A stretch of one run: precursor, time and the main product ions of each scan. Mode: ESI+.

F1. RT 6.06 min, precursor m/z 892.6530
184.0728[11];614.5593[2];615.5373[34];834.5948[11];875.5832[5];892.6417[100]

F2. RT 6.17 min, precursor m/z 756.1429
184.0727[100];185.0753[22];186.0777[6];615.5310[5];627.5317[6]

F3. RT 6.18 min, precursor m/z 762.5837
184.0725[13];185.0766[3];186.0773[4];577.5185[76];762.5784[100]

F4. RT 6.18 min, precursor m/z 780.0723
184.0728[31];575.5076[8];591.5338[100];597.4840[34];639.5221[6];721.4761[49];722.5592[7];758.5731[11];759.5750[14];760.5743[7];763.5466[10]

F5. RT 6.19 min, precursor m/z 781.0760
146.9815[5];184.0732[45];576.5071[8];591.5334[23];592.5395[100];597.4825[12];598.4901[29];721.4808[12];722.4796[40];758.5713[16];764.5562[9]

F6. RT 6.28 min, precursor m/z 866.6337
184.0724[14];681.5673[6];808.5841[100];866.6274[58]

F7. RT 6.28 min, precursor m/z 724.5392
337.2727[20];359.2598[22];360.2603[41];361.2663[32];362.2689[8];363.2824[5];364.2620[20];365.2619[19];366.2679[12];388.2592[11];484.2693[5];582.5060[5];583.5066[100];706.5192[6]

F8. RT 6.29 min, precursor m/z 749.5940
184.0730[58];185.0759[25];186.0773[19];203.1791[5];359.2567[23];360.2618[26];361.2743[86];362.2772[100];363.2491[4];387.2897[6];388.2619[76];389.2647[61];390.2766[17];391.2795[15];484.2805[7];485.2863[10];564.5369[6];607.5084[7];608.5115[98];731.5207[12];747.1584[7]

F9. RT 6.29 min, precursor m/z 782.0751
184.0731[100];185.0760[7];780.0750[4]

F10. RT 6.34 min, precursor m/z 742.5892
184.0733[13];313.2744[4];314.2774[6];599.5029[10];600.5072[14];601.5109[100]

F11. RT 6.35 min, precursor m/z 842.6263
184.0732[16];657.5728[2];784.5862[19];839.9366[1];842.6259[100]

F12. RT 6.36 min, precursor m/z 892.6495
184.0739[15];834.6031[100];892.6463[88]

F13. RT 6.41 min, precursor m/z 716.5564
184.0725[19];575.5030[69];716.5472[100]

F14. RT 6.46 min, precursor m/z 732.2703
184.0730[100];185.0759[22];714.5934[7]

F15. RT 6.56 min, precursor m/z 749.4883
279.2669[4];364.2613[49];365.2649[37];385.2740[79];386.2777[100];508.2816[5];509.2832[8];608.5116[46];731.5178[8]

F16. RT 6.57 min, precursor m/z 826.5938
184.0738[3];313.2499[1];361.2734[1];387.2877[2];528.3065[2];627.5330[6];641.5513[11];685.5759[28];725.5314[2];768.5911[20];826.5944[100]

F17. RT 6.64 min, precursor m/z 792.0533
184.0731[25];605.5487[8];606.5535[27];607.5577[49];651.5356[100]

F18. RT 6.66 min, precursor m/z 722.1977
161.1353[9];184.0730[85];279.2703[8];291.2363[16];359.2451[4];359.2631[17];361.2730[35];364.2516[44];537.5092[24];578.5356[11];579.5359[67];580.5052[8];580.5488[36];581.4623[42];581.4905[11];581.5272[100];607.5619[17];679.4684[89];687.5618[12]

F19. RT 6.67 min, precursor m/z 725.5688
203.1786[7];204.1830[4];266.2841[7];267.2876[6];269.2264[5];270.2289[5];279.2676[7];280.2715[6];361.2732[90];362.2770[100];364.2609[78];365.2644[66];484.2833[8];485.2860[15];583.5071[7];584.5112[72];707.5195[13];723.2169[4]

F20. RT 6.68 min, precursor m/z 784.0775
184.0721[100];185.0754[11]

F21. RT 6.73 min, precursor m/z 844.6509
184.0725[15];786.6001[100];844.6404[53]

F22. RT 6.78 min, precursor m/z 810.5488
86.0976[4];124.9997[9];184.0724[100];184.8558[5];184.9613[6];185.0708[4];185.1674[4];524.3712[9];808.0129[23]

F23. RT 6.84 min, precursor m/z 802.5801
184.0721[6];387.2903[10];388.2626[3];389.3044[4];414.2809[2];415.3192[6];416.2932[5];603.5342[2];617.5473[2];651.5341[2];661.5582[13];683.4948[1];742.5702[9];744.5852[22];802.5832[100]

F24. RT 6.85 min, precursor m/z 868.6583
184.0730[11];683.5951[54];810.6006[100]

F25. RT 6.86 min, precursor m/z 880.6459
184.0744[4];361.2740[15];364.2625[10];484.2715[2];583.5124[11];651.5354[3];652.5382[8];653.5267[3];653.5590[2];681.5798[3];695.5996[3];724.5284[36];792.5580[2];793.5494[10];820.5779[4];822.6146[21];863.6311[2];880.6461[100]

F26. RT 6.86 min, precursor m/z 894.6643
184.0730[14];836.6141[100];894.6577[94]

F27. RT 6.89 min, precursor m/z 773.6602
184.0728[100];604.5361[7];630.5419[9];632.5499[14]

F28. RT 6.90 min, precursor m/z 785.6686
184.0729[100];185.0760[6];644.5560[6];726.4835[4]

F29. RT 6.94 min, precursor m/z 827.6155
184.0719[100];185.0716[6];341.3034[4];603.5323[97];627.5331[44];628.5366[62];642.5831[34];643.5621[4];726.5468[6];744.5913[5];768.5528[44];769.5558[52];770.5980[4];809.6530[12]

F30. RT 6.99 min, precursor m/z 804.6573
184.0726[14];619.5607[6];663.5674[7];746.6031[100]

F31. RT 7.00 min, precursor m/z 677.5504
266.2837[5];279.2704[5];285.2427[14];286.2466[12];313.2736[98];314.2767[100];364.2581[58];365.2643[50];392.2957[7];393.2965[9];436.2811[4];437.2885[7];535.5024[5];536.5121[54];659.5257[8]

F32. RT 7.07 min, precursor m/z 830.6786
184.0723[13];534.5292[6];645.5769[5];772.6160[100]

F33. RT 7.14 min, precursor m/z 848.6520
184.0728[15];789.6175[4];790.6219[31];848.6523[100]

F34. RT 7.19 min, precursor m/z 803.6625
184.0731[24];385.2768[1];386.2783[2];415.3213[2];579.5334[10];662.5582[1];785.6541[1];803.6618[100]

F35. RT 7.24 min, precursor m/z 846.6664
184.0731[11];788.6166[100];846.6559[40]

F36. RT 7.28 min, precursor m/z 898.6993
184.0723[10];811.6693[2];840.6440[23];898.6879[100]

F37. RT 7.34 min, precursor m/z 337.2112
59.0630[100];236.1391[5];254.1480[5];279.0848[11];279.1026[5];337.2132[59]

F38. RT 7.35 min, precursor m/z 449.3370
59.0627[62];250.2542[4];419.3145[20];419.8055[12];449.3354[100]

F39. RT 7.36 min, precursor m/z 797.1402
655.5643[20];656.5685[100]

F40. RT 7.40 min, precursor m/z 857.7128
184.0738[13];799.6669[100];857.7067[24]

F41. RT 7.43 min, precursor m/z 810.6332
184.0720[32];264.2679[8];265.2705[9];612.5916[6];628.6038[5];629.6086[10];630.6063[34];655.5662[4];669.5800[47];792.6614[100]

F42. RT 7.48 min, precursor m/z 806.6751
184.0717[15];390.2760[31];417.3358[73];540.3439[5];665.5844[53];748.6191[100]

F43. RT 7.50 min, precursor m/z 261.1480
98.9758[100];99.9784[27];140.0033[42];141.0038[15];158.9970[14];159.0302[11];159.9986[35];160.0352[14];178.1039[15];201.0334[8];220.0614[12];261.1492[7]

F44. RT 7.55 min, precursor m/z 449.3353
59.0633[48];264.2534[2];418.8418[11];449.3416[100]

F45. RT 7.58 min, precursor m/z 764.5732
101.1065[2];102.1289[5];184.0727[5];495.2650[3];551.3265[3];579.5355[44];607.3705[5];663.4476[16];764.5684[100]

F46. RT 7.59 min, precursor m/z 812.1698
184.0722[71];185.0756[6];341.2993[5];626.5784[11];627.5327[65];628.5880[7];629.5667[9];652.5897[7];653.5934[5];750.5737[19];751.5797[20];752.5769[14];753.5645[27];776.5915[18];777.5994[20];787.6677[60];788.6661[54];788.7266[4];789.6712[14];809.6467[86];810.6520[100];812.1638[35]

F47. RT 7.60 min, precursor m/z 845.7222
184.0719[16];787.6654[100];845.7156[18]

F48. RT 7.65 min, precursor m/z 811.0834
184.0722[56];626.5838[14];627.5883[50];628.5924[35];630.6060[4];631.6202[9];648.6241[7];649.6349[13];652.6000[6];670.5867[5];750.5738[18];751.5812[74];752.5812[100];776.5851[10];787.6689[55]

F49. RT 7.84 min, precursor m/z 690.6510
59.0624[8];184.0732[2];250.2519[1];301.1409[4];311.2836[1];413.2648[13];549.4884[1];549.5093[1];575.4988[9];596.6140[3];614.5731[2];614.5950[2];632.5767[1];655.5663[2];672.6467[2];673.4609[3];673.5311[2];673.5897[1];690.6477[100]

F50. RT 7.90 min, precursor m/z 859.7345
184.0724[13];801.6805[100]

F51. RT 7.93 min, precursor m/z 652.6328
59.0626[12];264.2693[2];282.2811[1];537.4833[1];537.5170[1];576.5661[3];594.5816[1];603.5908[1];616.6009[1];634.6064[3];650.5651[1];652.6328[100]

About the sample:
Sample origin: Mus musculus
Run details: genotype: RAGE knockout; material: macrophages; method: QTOF positive mode
Dataset: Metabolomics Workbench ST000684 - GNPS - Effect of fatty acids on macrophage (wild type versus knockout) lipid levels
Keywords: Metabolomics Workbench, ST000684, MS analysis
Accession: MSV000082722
